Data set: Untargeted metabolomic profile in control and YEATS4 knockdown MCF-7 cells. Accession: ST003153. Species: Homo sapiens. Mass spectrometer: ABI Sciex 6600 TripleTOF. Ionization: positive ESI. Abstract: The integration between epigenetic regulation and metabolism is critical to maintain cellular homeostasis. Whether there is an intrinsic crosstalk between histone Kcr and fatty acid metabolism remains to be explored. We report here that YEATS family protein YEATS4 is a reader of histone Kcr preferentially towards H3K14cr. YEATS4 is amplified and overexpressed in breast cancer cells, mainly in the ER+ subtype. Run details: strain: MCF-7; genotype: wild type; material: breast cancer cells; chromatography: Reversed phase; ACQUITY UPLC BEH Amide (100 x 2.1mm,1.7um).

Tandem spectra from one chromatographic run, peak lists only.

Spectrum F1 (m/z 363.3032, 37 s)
"m/z","相対強度"
"55.056","40"
"57.035","20"
"67.055","54"
"69.072","61"
"71.088","14"
"77.041","6"
"79.055","21"
"81.071","100"
"83.087","32"
"91.059","15"
"93.072","66"
"95.086","93"
"97.106","20"
"105.071","10"
"107.089","39"
"109.104","57"
"111.121","6"
"119.087","14"
"121.106","57"
"123.120","23"
"131.089","12"
"133.103","10"
"135.120","27"
"149.136","9"
"163.153","8"
"177.165","8"
"339.301","15"
"363.305","43"

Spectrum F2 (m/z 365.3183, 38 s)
"m/z","相対強度"
"55.055","27"
"57.034","16"
"67.056","62"
"69.069","37"
"71.086","11"
"79.061","16"
"81.071","100"
"82.076","16"
"83.086","45"
"85.064","11"
"91.061","22"
"92.058","16"
"93.072","27"
"95.091","75"
"96.087","11"
"97.107","37"
"103.041","11"
"105.072","16"
"107.086","22"
"109.104","53"
"119.087","16"
"121.105","42"
"123.116","22"
"133.105","27"
"135.120","32"
"137.137","22"
"191.187","16"
"363.310","27"

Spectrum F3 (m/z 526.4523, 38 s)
"m/z","相対強度"
"45.034","11"
"71.087","6"
"89.062","51"
"113.132","6"
"119.093","6"
"127.156","6"
"133.087","100"
"177.116","38"
"221.153","6"
"227.243","6"
"239.166","6"
"265.181","6"
"283.198","6"
"315.294","6"
"327.210","77"
"509.430","11"

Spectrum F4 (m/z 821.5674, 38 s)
"m/z","相対強度"
"339.304","100"
"385.285","42"
"821.567","13"

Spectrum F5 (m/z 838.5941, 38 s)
"m/z","相対強度"
"339.301","100"
"385.288","73"

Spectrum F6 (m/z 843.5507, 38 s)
"m/z","相対強度"
"339.304","30"
"361.288","9"
"385.291","26"
"407.273","3"
"459.264","13"
"505.255","24"
"671.525","1"
"843.553","100"

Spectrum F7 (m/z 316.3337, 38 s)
"m/z","相対強度"
"43.056","6"
"57.071","27"
"70.066","15"
"71.088","27"
"85.103","13"
"88.078","37"
"106.089","92"
"316.333","100"

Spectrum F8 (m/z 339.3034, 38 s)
"m/z","相対強度"
"41.041","10"
"43.055","11"
"55.055","41"
"57.034","24"
"67.055","43"
"69.072","100"
"71.087","16"
"79.056","14"
"81.071","44"
"83.089","72"
"85.103","12"
"93.072","20"
"95.088","55"
"97.103","39"
"107.087","17"
"109.104","20"
"111.118","12"
"121.105","25"
"123.120","7"
"135.120","18"
"149.137","7"
"339.301","17"

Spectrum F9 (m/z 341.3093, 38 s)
"m/z","相対強度"
"43.055","7"
"55.057","31"
"57.070","51"
"58.037","7"
"67.054","19"
"69.070","100"
"70.076","9"
"71.087","27"
"79.055","11"
"81.071","43"
"82.075","9"
"83.086","66"
"84.091","11"
"85.102","7"
"93.070","16"
"95.089","36"
"96.088","7"
"97.102","34"
"98.109","7"
"107.089","24"
"109.105","30"
"111.121","7"
"121.106","23"
"123.123","9"
"135.118","22"
"149.134","11"
"339.299","44"
"341.311","11"

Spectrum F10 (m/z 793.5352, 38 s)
"m/z","相対強度"
"311.269","100"
"385.288","49"
"793.524","11"

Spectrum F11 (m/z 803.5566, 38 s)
"m/z","相対強度"
"293.232","6"
"311.269","24"
"339.301","100"
"385.291","78"
"475.298","7"
"785.552","10"
"803.556","27"

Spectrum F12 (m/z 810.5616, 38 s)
"m/z","相対強度"
"311.269","100"
"385.291","67"

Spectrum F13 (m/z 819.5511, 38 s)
"m/z","相対強度"
"293.237","5"
"311.277","59"
"337.285","100"
"339.301","15"
"361.286","5"
"383.285","6"
"385.288","98"
"459.276","5"
"481.248","6"
"647.529","14"
"819.546","78"

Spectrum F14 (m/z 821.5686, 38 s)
"m/z","相対強度"
"339.304","100"
"385.288","47"
"821.563","18"

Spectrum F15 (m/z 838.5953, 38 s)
"m/z","相対強度"
"339.304","100"
"385.288","62"

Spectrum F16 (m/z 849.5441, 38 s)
"m/z","相対強度"
"293.240","5"
"311.249","6"
"339.301","17"
"385.291","100"
"521.289","4"
"831.515","6"
"849.544","43"

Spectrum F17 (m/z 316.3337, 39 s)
"m/z","相対強度"
"43.055","8"
"57.071","22"
"70.067","14"
"71.087","22"
"85.103","15"
"88.079","31"
"106.089","90"
"316.333","100"

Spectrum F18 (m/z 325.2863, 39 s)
"m/z","相対強度"
"43.055","10"
"55.056","20"
"57.072","26"
"67.055","31"
"69.070","52"
"70.067","5"
"71.088","9"
"79.056","8"
"81.071","28"
"83.089","34"
"85.103","8"
"88.077","16"
"93.072","8"
"95.088","36"
"97.102","32"
"106.089","54"
"107.092","12"
"109.105","10"
"121.103","14"
"135.121","15"
"149.141","5"
"316.333","100"
"325.289","9"

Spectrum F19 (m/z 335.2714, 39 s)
"m/z","相対強度"
"41.038","9"
"55.055","24"
"57.033","15"
"65.042","6"
"67.057","80"
"69.070","25"
"77.040","9"
"79.055","38"
"81.071","100"
"83.086","12"
"91.057","12"
"93.073","66"
"95.088","33"
"105.071","15"
"107.086","22"
"109.104","18"
"113.100","6"
"119.087","15"
"121.105","17"
"123.122","12"
"126.021","6"
"131.086","9"
"133.107","12"
"135.120","23"
"137.100","9"
"145.106","12"
"147.128","6"
"335.268","9"

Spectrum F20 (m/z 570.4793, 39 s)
"m/z","相対強度"
"45.034","12"
"57.070","5"
"85.104","5"
"87.048","5"
"89.063","81"
"97.105","5"
"113.141","5"
"131.073","5"
"133.089","100"
"177.120","67"
"221.149","10"
"265.182","5"
"283.184","7"
"309.200","5"
"315.299","5"
"327.218","12"
"353.216","5"
"371.240","90"
"553.457","10"

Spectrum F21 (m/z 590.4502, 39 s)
"m/z","相対強度"
"45.034","6"
"57.070","11"
"71.088","17"
"85.102","12"
"87.048","9"
"89.062","72"
"127.150","11"
"131.076","10"
"133.089","91"
"165.099","12"
"177.117","52"
"191.115","7"
"209.124","17"
"221.147","14"
"247.213","18"
"253.148","7"
"255.171","8"
"265.170","7"
"273.233","9"
"291.243","56"
"309.205","6"
"315.192","6"
"317.261","8"
"335.268","17"
"447.275","40"
"485.376","5"
"573.421","100"
"590.457","41"

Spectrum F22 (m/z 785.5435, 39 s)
"m/z","相対強度"
"57.072","1"
"81.073","1"
"89.063","3"
"91.056","1"
"121.066","1"
"131.075","1"
"133.092","3"
"155.019","2"
"177.113","2"
"211.035","2"
"247.211","2"
"255.171","2"
"269.239","2"
"285.247","3"
"286.259","2"
"291.241","7"
"293.233","4"
"311.277","2"
"335.273","2"
"360.285","2"
"367.273","2"
"385.280","3"
"386.296","3"
"447.284","5"
"475.301","3"
"573.425","14"
"590.450","5"
"785.552","100"

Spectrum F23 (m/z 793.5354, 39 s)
"m/z","相対強度"
"311.269","100"
"339.302","27"
"340.304","16"
"385.288","46"
"785.544","19"
"793.533","18"

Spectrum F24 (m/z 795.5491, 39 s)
"m/z","相対強度"
"311.272","100"
"312.272","20"
"313.284","60"
"337.288","6"
"339.299","25"
"340.307","12"
"359.269","9"
"385.288","66"
"386.282","6"
"387.305","22"
"457.249","6"
"459.258","6"
"623.513","7"
"758.516","5"
"777.557","5"
"793.525","8"
"795.549","46"

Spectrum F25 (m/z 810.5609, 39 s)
"m/z","相対強度"
"311.269","100"
"385.291","55"

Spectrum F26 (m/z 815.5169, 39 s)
"m/z","相対強度"
"135.121","2"
"311.269","45"
"312.269","2"
"313.284","4"
"314.287","4"
"335.262","2"
"337.296","2"
"339.296","5"
"340.304","5"
"351.314","4"
"361.278","4"
"362.283","8"
"363.313","2"
"364.305","2"
"385.294","28"
"387.299","2"
"388.320","2"
"389.321","2"
"407.276","2"
"431.238","19"
"476.248","2"
"477.252","2"
"505.252","39"
"621.514","2"
"757.494","3"
"762.539","2"
"810.551","3"
"815.524","100"

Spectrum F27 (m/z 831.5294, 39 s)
"m/z","相対強度"
"131.091","1"
"135.123","1"
"149.136","1"
"155.012","1"
"157.105","1"
"171.120","1"
"182.928","1"
"187.155","1"
"201.174","1"
"213.174","1"
"223.164","1"
"269.234","1"
"291.227","1"
"293.245","2"
"311.245","2"
"314.287","1"
"339.309","1"
"340.315","1"
"367.332","2"
"385.302","2"
"431.235","1"
"447.204","2"
"505.246","4"
"507.269","1"
"521.289","5"
"651.555","1"
"815.512","11"
"831.535","100"

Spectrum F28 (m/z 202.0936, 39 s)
"m/z","相対強度"
"53.020","4"
"59.014","4"
"115.059","37"
"116.068","4"
"117.062","13"
"128.051","4"
"130.068","32"
"132.047","17"
"138.065","4"
"142.065","15"
"143.075","50"
"144.048","27"
"145.059","35"
"148.046","8"
"148.933","4"
"156.074","4"
"157.098","4"
"158.070","16"
"160.080","100"
"170.068","19"

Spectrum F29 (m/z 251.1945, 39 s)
"m/z","相対強度"
"41.037","5"
"57.035","5"
"59.049","100"
"103.055","7"
"119.049","5"
"120.084","20"
"132.050","5"
"143.070","5"
"144.060","5"
"160.082","7"
"167.177","5"
"196.976","7"
"223.986","17"

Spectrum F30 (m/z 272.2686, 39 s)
"m/z","相対強度"
"44.051","12"
"55.057","6"
"57.077","6"
"58.064","12"
"59.049","12"
"69.072","12"
"70.067","12"
"71.089","12"
"75.030","24"
"81.072","6"
"83.086","12"
"84.060","6"
"84.897","6"
"85.104","6"
"86.064","24"
"88.049","6"
"95.089","6"
"96.045","6"
"100.077","30"
"105.055","6"
"107.095","6"
"109.057","6"
"111.092","6"
"118.086","6"
"120.080","12"
"182.053","12"
"212.245","64"
"254.261","100"

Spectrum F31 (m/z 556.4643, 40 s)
"m/z","相対強度"
"57.070","16"
"71.086","14"
"85.100","10"
"88.079","26"
"89.065","9"
"106.091","56"
"133.089","8"
"288.301","100"
"371.245","6"

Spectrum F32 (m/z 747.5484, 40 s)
"m/z","相対強度"
"257.259","7"
"283.236","4"
"311.272","99"
"312.284","4"
"313.284","7"
"337.288","7"
"338.280","4"
"339.307","100"
"340.307","4"
"385.291","7"
"539.442","4"
"575.526","13"
"711.527","4"
"712.521","4"

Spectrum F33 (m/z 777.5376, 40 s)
"m/z","相対強度"
"185.139","6"
"215.181","9"
"241.163","6"
"267.215","6"
"293.245","9"
"295.258","6"
"311.267","86"
"312.264","30"
"313.279","74"
"325.292","6"
"326.286","6"
"337.280","12"
"339.299","53"
"340.309","23"
"341.308","16"
"359.280","9"
"385.286","100"
"386.285","16"
"387.302","34"
"447.272","6"
"449.284","12"
"597.519","18"
"623.523","9"
"759.515","30"
"777.533","78"

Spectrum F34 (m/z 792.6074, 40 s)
"m/z","相対強度"
"311.279","6"
"313.281","5"
"339.304","100"
"340.307","4"

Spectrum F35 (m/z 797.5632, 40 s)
"m/z","相対強度"
"203.188","6"
"287.245","6"
"311.274","11"
"312.274","6"
"313.289","11"
"314.299","6"
"337.291","6"
"339.307","100"
"361.288","27"
"368.267","6"
"385.297","6"
"386.288","6"
"387.302","8"
"389.318","8"
"459.273","49"
"485.376","8"
"487.307","6"
"603.564","6"
"625.546","11"
"761.514","6"
"792.516","8"
"797.564","100"

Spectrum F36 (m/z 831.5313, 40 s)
"m/z","相対強度"
"74.026","1"
"93.072","2"
"143.085","2"
"155.012","3"
"157.093","2"
"169.123","1"
"171.125","2"
"173.144","2"
"189.165","2"
"269.236","2"
"293.235","2"
"311.262","2"
"313.276","2"
"339.307","3"
"361.280","2"
"366.323","2"
"367.343","2"
"385.283","2"
"389.329","2"
"417.335","2"
"447.207","2"
"459.276","2"
"521.286","4"
"547.189","2"
"575.304","2"
"651.569","2"
"797.564","9"
"831.531","100"

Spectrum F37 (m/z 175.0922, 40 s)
"m/z","相対強度"
"77.040","9"
"103.057","6"
"104.054","19"
"115.059","6"
"128.059","6"
"130.066","84"
"132.050","100"
"146.061","6"
"157.080","23"
"158.068","14"

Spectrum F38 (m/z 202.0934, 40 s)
"m/z","相対強度"
"104.051","4"
"117.062","5"
"130.069","100"
"131.063","9"
"132.048","69"
"143.077","7"
"144.048","5"
"145.057","8"
"157.079","24"
"158.063","34"
"160.080","19"

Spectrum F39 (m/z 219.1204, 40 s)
"m/z","相対強度"
"115.055","6"
"117.061","7"
"130.066","7"
"132.084","29"
"142.070","14"
"143.077","15"
"144.046","4"
"145.057","9"
"159.096","13"
"160.080","100"
"170.064","19"

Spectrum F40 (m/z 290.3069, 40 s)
"m/z","相対強度"
"57.071","13"
"70.066","7"
"71.087","12"
"88.079","21"
"106.089","54"
"107.090","6"
"288.303","100"
"290.304","13"

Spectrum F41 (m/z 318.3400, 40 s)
"m/z","相対強度"
"57.073","4"
"58.075","4"
"70.068","9"
"71.069","11"
"72.093","7"
"85.103","9"
"86.106","4"
"87.110","4"
"88.079","11"
"89.079","7"
"90.084","7"
"105.970","2"
"106.088","53"
"107.093","22"
"108.096","23"
"114.981","2"
"120.145","2"
"121.057","2"
"127.115","2"
"131.078","2"
"133.068","2"
"135.081","2"
"144.089","2"
"147.078","4"
"257.273","4"
"290.301","18"
"300.331","4"
"318.341","100"

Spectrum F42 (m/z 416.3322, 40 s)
"m/z","相対強度"
"55.055","25"
"56.049","25"
"58.030","25"
"65.040","25"
"67.054","25"
"70.066","25"
"71.086","25"
"79.057","25"
"81.069","25"
"82.070","25"
"84.081","38"
"91.055","51"
"93.072","38"
"94.070","25"
"95.091","38"
"105.073","25"
"107.090","63"
"117.070","38"
"119.089","38"
"120.086","25"
"125.101","25"
"127.151","25"
"131.094","25"
"134.102","25"
"136.118","25"
"198.155","38"
"318.346","86"
"416.336","100"

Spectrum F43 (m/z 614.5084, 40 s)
"m/z","相対強度"
"80.957","8"
"87.047","8"
"89.061","44"
"95.055","8"
"99.120","8"
"133.092","100"
"177.118","55"
"183.217","4"
"188.092","4"
"194.122","4"
"195.103","4"
"219.120","4"
"221.149","13"
"223.158","4"
"227.237","4"
"238.137","4"
"239.166","4"
"265.184","13"
"271.269","8"
"283.193","8"
"309.202","8"
"315.304","13"
"327.213","8"
"371.245","8"
"380.953","8"
"415.262","84"
"597.478","21"
"614.509","31"

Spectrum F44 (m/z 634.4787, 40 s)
"m/z","相対強度"
"71.089","8"
"85.102","9"
"87.047","11"
"89.061","45"
"127.151","13"
"131.076","11"
"133.089","78"
"165.094","9"
"175.100","8"
"177.117","37"
"219.131","5"
"221.149","14"
"235.140","6"
"247.213","16"
"253.153","7"
"265.172","11"
"273.236","8"
"291.241","48"
"309.205","6"
"317.259","11"
"335.265","23"
"353.234","6"
"415.264","8"
"491.298","21"
"529.393","5"
"573.414","6"
"617.457","100"
"634.481","82"

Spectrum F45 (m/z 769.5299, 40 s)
"m/z","相対強度"
"71.086","4"
"89.061","6"
"91.073","4"
"133.092","6"
"152.168","4"
"165.092","4"
"175.112","4"
"177.120","9"
"221.141","9"
"247.209","6"
"265.179","4"
"285.262","6"
"291.243","21"
"309.200","4"
"311.272","9"
"317.271","4"
"335.278","9"
"337.283","4"
"339.307","4"
"341.212","4"
"361.294","11"
"431.247","20"
"457.258","6"
"459.270","25"
"491.308","9"
"617.457","34"
"634.485","29"
"769.540","100"

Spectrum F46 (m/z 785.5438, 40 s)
"m/z","相対強度"
"93.070","2"
"121.105","2"
"155.016","2"
"202.769","1"
"203.166","1"
"208.063","1"
"211.149","1"
"212.903","1"
"265.255","2"
"285.252","2"
"286.255","2"
"293.242","4"
"311.272","2"
"339.307","3"
"340.338","2"
"367.264","2"
"385.277","2"
"431.232","2"
"447.210","3"
"459.267","3"
"473.232","2"
"475.313","4"
"751.511","2"
"767.514","2"
"768.589","2"
"769.517","12"
"783.096","3"
"785.548","100"

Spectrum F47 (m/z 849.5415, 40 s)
"m/z","相対強度"
"145.109","7"
"175.119","7"
"194.944","4"
"197.088","4"
"199.126","4"
"209.124","4"
"215.194","4"
"217.146","4"
"225.068","4"
"227.150","4"
"237.164","4"
"243.947","4"
"251.189","4"
"269.238","7"
"291.219","7"
"293.237","11"
"311.242","18"
"339.302","7"
"383.277","11"
"385.283","65"
"475.313","7"
"521.295","18"
"523.283","7"
"695.525","7"
"759.886","7"
"785.544","79"
"831.547","22"
"849.536","100"

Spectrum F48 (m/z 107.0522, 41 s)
"m/z","相対強度"
"51.023","16"
"53.039","8"
"55.021","12"
"63.024","8"
"77.040","100"
"79.055","8"
"80.054","8"
"91.057","8"
"105.048","8"
"107.054","16"

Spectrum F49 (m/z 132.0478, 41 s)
"m/z","相対強度"
"41.041","40"
"43.058","20"
"44.052","80"
"46.065","80"
"50.021","20"
"51.023","20"
"53.040","40"
"55.054","40"
"56.047","40"
"57.059","20"
"58.064","20"
"59.061","20"
"60.048","40"
"62.930","40"
"69.070","60"
"72.082","60"
"74.063","40"
"75.016","20"
"77.037","60"
"78.032","20"
"79.059","20"
"82.067","40"
"82.980","20"
"86.098","100"
"95.052","20"
"104.054","80"
"115.058","80"
"132.048","60"

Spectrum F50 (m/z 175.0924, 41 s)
"m/z","相対強度"
"44.051","4"
"77.041","6"
"103.055","4"
"104.054","15"
"105.039","4"
"118.071","6"
"130.069","93"
"132.048","100"
"140.052","4"
"157.084","8"
"158.063","17"

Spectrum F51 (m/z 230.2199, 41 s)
"m/z","相対強度"
"41.040","50"
"43.055","50"
"55.057","50"
"57.071","50"
"58.066","50"
"64.888","25"
"67.058","50"
"68.049","25"
"69.072","75"
"71.093","25"
"78.997","25"
"81.073","25"
"83.086","50"
"86.056","25"
"91.052","25"
"93.072","50"
"95.063","25"
"97.105","50"
"104.051","50"
"107.089","25"
"109.105","25"
"111.063","25"
"130.071","75"
"132.048","100"
"135.141","50"
"145.052","50"
"202.042","50"
"212.114","100"
